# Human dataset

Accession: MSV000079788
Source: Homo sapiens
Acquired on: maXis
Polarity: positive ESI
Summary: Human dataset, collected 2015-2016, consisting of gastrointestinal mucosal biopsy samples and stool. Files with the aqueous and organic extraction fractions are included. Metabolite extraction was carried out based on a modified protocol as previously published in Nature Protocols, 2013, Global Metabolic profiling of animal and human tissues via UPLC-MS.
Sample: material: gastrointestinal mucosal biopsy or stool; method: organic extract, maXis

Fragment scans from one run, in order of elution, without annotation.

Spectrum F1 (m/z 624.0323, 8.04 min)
Mass: 393.9691 413.9751 415.9720 455.9867 475.9911 477.9883 540.0049 558.0154 622.0288 624.0323
Int.: 33 23 29 26 32 61 128 35 1000 23

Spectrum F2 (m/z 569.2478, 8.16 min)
Mass: 309.1852 311.1911 337.2551 365.2462 366.2501 419.1864 421.3060 494.2626 551.3535 569.2532
Int.: 300 171 230 1000 406 175 202 286 175 547

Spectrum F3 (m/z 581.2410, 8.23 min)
Mass: 219.1747 220.1723 239.0431 337.0226 338.0312 393.0842 469.1148 525.1775 526.1824 581.2389
Int.: 176 170 239 378 197 300 414 1000 276 205

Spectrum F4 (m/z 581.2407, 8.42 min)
Mass: 227.0454 239.0484 337.0250 393.0823 394.0802 469.1151 470.1141 525.1759 526.1785 581.2422
Int.: 106 148 294 310 98 250 140 1000 166 181

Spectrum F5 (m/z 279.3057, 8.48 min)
Mass: 111.1177 113.1259 128.9684 136.9298 149.0232 150.0263 167.9242 168.9613 235.2085 262.2272
Int.: 282 100 106 212 1000 185 103 171 101 98

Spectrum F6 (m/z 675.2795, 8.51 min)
Mass: 184.0735 185.0822 187.1474 315.1562 367.1960 386.2138 409.1759 471.1339 673.3356 675.2800
Int.: 342 53 98 53 177 78 189 75 62 1000

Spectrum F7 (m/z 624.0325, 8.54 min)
Mass: 393.9696 455.9856 475.9925 477.9875 540.0051 541.0074 558.0158 622.0283 624.0326
Int.: 38 26 35 59 135 20 43 1000 26

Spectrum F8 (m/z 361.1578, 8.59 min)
Mass: 130.9964 140.9822 154.9965 164.9934 170.9921 176.9867 185.0087 188.9998 211.0208 223.0217
Int.: 891 961 784 927 718 803 1000 871 706 676

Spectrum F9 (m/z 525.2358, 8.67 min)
Mass: 122.1005 123.0799 184.0722 229.0696 341.3028 391.1632 392.1670 418.0078 448.2127 525.2365
Int.: 45 62 83 38 101 73 73 51 39 1000

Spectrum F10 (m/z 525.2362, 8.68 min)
Mass: 125.0615 184.0738 257.1149 324.7516 330.0747 341.3074 361.1539 391.1638 392.1663 525.2355
Int.: 25 49 25 27 23 33 27 125 29 1000

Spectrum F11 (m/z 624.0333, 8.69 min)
Mass: 331.9518 393.9702 455.9862 475.9927 477.9870 540.0047 541.0066 558.0143 622.0281 624.0323
Int.: 23 42 35 43 61 143 27 43 1000 28

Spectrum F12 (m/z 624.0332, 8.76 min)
Mass: 393.9688 415.9705 455.9839 475.9931 477.9887 540.0047 558.0148 622.0284 624.0320
Int.: 39 23 29 24 49 118 42 1000 23

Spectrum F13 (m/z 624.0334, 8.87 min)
Mass: 393.9689 413.9743 415.9709 455.9857 475.9922 477.9875 540.0048 558.0158 622.0287 624.0339
Int.: 38 21 26 31 43 62 148 43 1000 27

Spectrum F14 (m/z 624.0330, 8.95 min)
Mass: 393.9700 413.9790 415.9712 455.9870 475.9914 477.9882 540.0054 558.0168 622.0289 624.0347
Int.: 40 21 24 30 31 57 136 46 1000 32

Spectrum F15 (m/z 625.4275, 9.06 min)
Mass: 393.9640 415.9658 455.9796 475.9890 477.9868 539.9978 541.0001 558.0081 622.0217 623.0235
Int.: 58 31 39 42 71 134 44 72 1000 353

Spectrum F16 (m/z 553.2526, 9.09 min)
Mass: 184.0677 285.7153 295.1936 301.1487 331.2124 419.1768 420.2277 478.3225 551.3491 553.2529
Int.: 31 31 45 33 40 87 34 38 33 1000

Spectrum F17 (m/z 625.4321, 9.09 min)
Mass: 331.9509 393.9650 455.9858 475.9891 477.9875 540.0034 541.0041 558.0098 622.0250 623.0273
Int.: 32 43 31 46 73 154 62 36 1000 389

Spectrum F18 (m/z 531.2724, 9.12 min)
Mass: 119.0858 133.0671 158.0510 229.1297 250.8741 263.1227 406.8021 492.9472 529.1812 529.4033
Int.: 1000 216 98 109 112 137 101 109 114 321

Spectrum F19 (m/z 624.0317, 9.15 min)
Mass: 393.9711 413.9753 455.9851 475.9926 477.9879 540.0043 541.0071 558.0156 622.0284 624.0317
Int.: 32 27 32 36 46 127 22 41 1000 27

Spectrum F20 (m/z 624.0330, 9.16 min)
Mass: 393.9707 413.9741 415.9705 455.9854 475.9931 477.9881 540.0051 558.0135 622.0286 624.0323
Int.: 43 24 29 37 31 73 133 43 1000 42

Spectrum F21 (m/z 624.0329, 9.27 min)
Mass: 351.9591 393.9690 415.9713 455.9860 475.9916 477.9881 540.0043 558.0157 622.0287 624.0322
Int.: 24 40 33 35 30 57 139 55 1000 29

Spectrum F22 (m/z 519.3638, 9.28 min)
Mass: 174.0031 179.0472 212.1322 217.1645 225.1664 275.2573 277.1370 331.2570 387.3711 519.3668
Int.: 133 142 173 135 131 133 129 133 127 1000

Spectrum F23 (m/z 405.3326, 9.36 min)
Mass: 123.1153 237.0717 238.2178 321.2074 333.9469 339.2216 344.1731 357.2229 403.3116 405.3322
Int.: 99 97 80 151 89 222 87 97 170 1000

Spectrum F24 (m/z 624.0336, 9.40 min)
Mass: 351.9586 393.9676 413.9778 455.9853 475.9911 477.9901 540.0049 558.0146 622.0292 624.0320
Int.: 29 38 26 37 39 58 129 48 1000 27

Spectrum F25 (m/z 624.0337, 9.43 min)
Mass: 393.9710 413.9761 455.9859 475.9930 477.9877 540.0054 541.0085 558.0144 622.0287 624.0319
Int.: 38 30 32 42 76 153 23 51 1000 32

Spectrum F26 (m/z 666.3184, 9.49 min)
Mass: 184.0103 324.1490 361.3426 565.2017 621.2638 621.9825 622.2682 622.9788 623.2707 632.8466
Int.: 72 118 72 72 1000 303 361 109 79 69

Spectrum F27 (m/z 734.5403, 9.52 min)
Mass: 107.0452 143.8771 163.1047 184.0669 185.0678 247.1955 390.3913 393.2084 477.8311 496.3221
Int.: 33 30 31 1000 61 34 37 35 32 39

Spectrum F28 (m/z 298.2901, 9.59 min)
Mass: 102.0843 116.1014 117.9521 119.9490 130.1131 200.1854 215.8725 217.8688 256.2450 298.2903
Int.: 177 38 53 42 44 51 50 35 29 1000

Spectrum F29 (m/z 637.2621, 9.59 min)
Mass: 147.1071 239.0314 337.0013 393.0587 394.0618 525.1438 526.1483 581.2038 582.2070 637.2621
Int.: 86 117 295 401 87 434 150 1000 337 281

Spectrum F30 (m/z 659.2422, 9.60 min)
Mass: 153.9991 301.1137 391.1377 391.3152 526.1405 536.2418 560.5333 581.2104 582.2365 659.2421
Int.: 44 44 61 42 45 53 44 41 45 1000

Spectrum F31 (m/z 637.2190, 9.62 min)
Mass: 147.0972 336.9786 393.0326 469.0530 525.1085 526.1113 581.1641 582.1664 583.1688 637.2181
Int.: 94 389 416 98 406 92 1000 299 65 290

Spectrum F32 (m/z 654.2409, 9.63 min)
Mass: 336.9774 393.0320 525.1076 526.1100 581.1635 582.1670 583.1679 637.2181 638.2207 639.2225
Int.: 159 318 328 76 1000 380 76 807 315 79

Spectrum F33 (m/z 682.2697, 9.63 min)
Mass: 393.0321 394.0336 525.1050 526.1115 581.1624 582.1658 583.1688 637.2197 638.2206 639.2227
Int.: 245 196 181 214 443 1000 478 185 669 307

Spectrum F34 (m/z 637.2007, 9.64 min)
Mass: 147.0925 336.9675 393.0201 469.0380 525.0916 526.0944 581.1456 582.1478 583.1494 637.1979
Int.: 92 399 428 87 413 105 1000 298 68 325

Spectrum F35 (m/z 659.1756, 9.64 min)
Mass: 391.0969 581.1425 582.1462 583.1502 584.1495 637.1955 638.1903 639.2017 640.2089 659.1747
Int.: 19 12 15 28 12 20 19 19 12 1000

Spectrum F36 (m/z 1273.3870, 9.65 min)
Mass: 525.0908 581.1440 582.1458 583.1484 637.1981 638.2005 639.2027
Int.: 32 306 101 20 1000 321 66

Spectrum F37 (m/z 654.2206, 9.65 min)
Mass: 147.0924 336.9661 393.0180 525.0902 526.0900 581.1436 582.1464 583.1483 637.1957 638.1978
Int.: 51 171 213 243 78 1000 260 64 660 257

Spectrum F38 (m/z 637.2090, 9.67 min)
Mass: 147.0943 336.9716 393.0247 394.0276 469.0442 525.0981 526.1003 581.1527 582.1542 637.2056
Int.: 89 406 462 75 81 434 99 1000 295 303

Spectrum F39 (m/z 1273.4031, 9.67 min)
Mass: 525.0962 581.1509 582.1547 583.1568 637.2048 638.2074 639.2084
Int.: 46 419 130 24 1000 335 50

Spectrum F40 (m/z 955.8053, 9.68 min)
Mass: 336.9698 393.0237 525.0953 526.1021 581.1508 582.1527 583.1545 637.2051 638.2075 639.2117
Int.: 45 76 138 34 696 229 49 1000 333 91

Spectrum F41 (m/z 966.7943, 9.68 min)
Mass: 393.0216 525.0972 581.1500 582.1533 637.2043 638.2072 639.2058 659.1829 660.1841 661.1908
Int.: 102 120 642 224 1000 279 74 942 301 107

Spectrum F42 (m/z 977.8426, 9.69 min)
Mass: 581.1840 582.1875 624.0816 637.2411 638.2422 659.2214 659.3184 660.2249 661.2278 677.2286
Int.: 61 28 26 165 69 1000 52 353 82 26

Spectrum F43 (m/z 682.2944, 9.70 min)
Mass: 336.9861 394.0510 525.1284 526.1302 581.1853 582.1871 583.1902 637.2400 638.2494 639.2498
Int.: 143 204 281 239 1000 978 261 492 606 270

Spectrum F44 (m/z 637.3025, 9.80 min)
Mass: 147.1194 225.0322 297.1270 337.0234 337.1533 393.0845 525.1773 579.2267 581.2427 583.2532
Int.: 262 440 398 390 338 688 688 331 1000 269

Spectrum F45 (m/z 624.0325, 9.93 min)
Mass: 331.9532 393.9707 415.9707 455.9857 475.9925 477.9864 540.0048 558.0145 622.0282 624.0317
Int.: 25 45 26 30 42 56 130 50 1000 30

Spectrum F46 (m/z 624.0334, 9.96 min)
Mass: 331.9524 393.9685 413.9753 415.9720 455.9849 475.9927 477.9882 540.0050 558.0156 622.0290
Int.: 27 32 26 25 26 38 62 124 53 1000

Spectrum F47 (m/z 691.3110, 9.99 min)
Mass: 78.9176 179.1004 184.0729 316.8800 352.1285 386.9681 484.4622 635.2598 653.2043 691.3098
Int.: 82 74 77 71 70 70 89 112 82 1000

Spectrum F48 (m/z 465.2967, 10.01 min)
Mass: 113.0007 141.9574 155.0086 169.0272 177.0077 184.0771 293.3027 294.3167 327.1635 465.2968
Int.: 385 156 112 171 107 106 120 307 107 1000

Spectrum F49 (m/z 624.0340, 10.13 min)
Mass: 393.9693 413.9771 455.9861 475.9942 477.9896 540.0062 541.0095 558.0176 622.0293 624.0330
Int.: 41 26 31 24 56 115 23 42 1000 25

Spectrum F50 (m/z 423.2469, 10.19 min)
Mass: 158.9944 167.0338 170.9936 173.0082 174.9887 181.0519 185.0102 189.0034 199.0021 199.0227
Int.: 471 496 495 480 788 404 423 1000 384 436

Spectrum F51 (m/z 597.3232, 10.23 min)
Mass: 174.0227 195.1045 237.0056 271.2629 309.1145 314.0603 388.0413 538.3226 595.3618 597.3244
Int.: 102 85 78 88 125 86 82 97 170 1000

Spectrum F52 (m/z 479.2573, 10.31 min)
Mass: 140.0658 145.0902 173.9545 184.0729 315.2225 361.0537 367.3088 439.4019 477.2635 479.2563
Int.: 110 101 110 110 101 117 123 115 112 1000

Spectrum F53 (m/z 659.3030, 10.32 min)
Mass: 184.0810 188.0940 223.0128 249.0614 306.2666 336.7164 342.7910 376.2117 430.5181 659.3056
Int.: 94 83 74 89 77 78 79 83 77 1000

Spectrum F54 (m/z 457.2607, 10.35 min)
Mass: 191.9570 236.9670 289.0830 345.1400 346.1434 364.1763 369.8425 401.2033 401.2795 402.2007
Int.: 85 84 282 490 277 102 102 1000 90 136

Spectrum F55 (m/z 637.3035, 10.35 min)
Mass: 165.0217 239.0710 241.0498 285.1336 297.1088 353.1681 354.1677 581.2452 582.2390 637.3048
Int.: 420 115 216 134 221 1000 293 331 183 659

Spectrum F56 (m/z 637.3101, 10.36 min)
Mass: 165.0235 241.0497 297.1098 353.1705 354.1708 469.1306 525.2176 581.2457 582.2556 637.3088
Int.: 430 339 221 1000 368 213 264 574 316 944

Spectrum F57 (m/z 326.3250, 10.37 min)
Mass: 117.9518 202.8575 215.8806 217.8754 227.8691 228.8845 243.8847 256.2505 257.2560 326.3247
Int.: 139 130 140 180 115 116 161 910 375 1000

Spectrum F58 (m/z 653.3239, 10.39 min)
Mass: 161.0338 170.9435 256.0825 281.1253 367.1980 391.0983 581.2719 597.2639 637.3284 653.3254
Int.: 96 74 68 72 109 72 99 113 69 1000

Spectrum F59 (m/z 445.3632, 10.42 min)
Mass: 114.0983 121.1032 147.0949 185.0817 187.0420 209.0169 230.8993 341.2364 443.2328 445.3617
Int.: 99 95 106 91 91 92 139 112 95 1000

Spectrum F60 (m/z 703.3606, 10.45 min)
Mass: 121.0397 184.0750 185.0818 338.1966 393.1850 394.1888 439.1467 440.1507 645.3115 703.3574
Int.: 97 485 107 109 1000 112 430 186 111 615
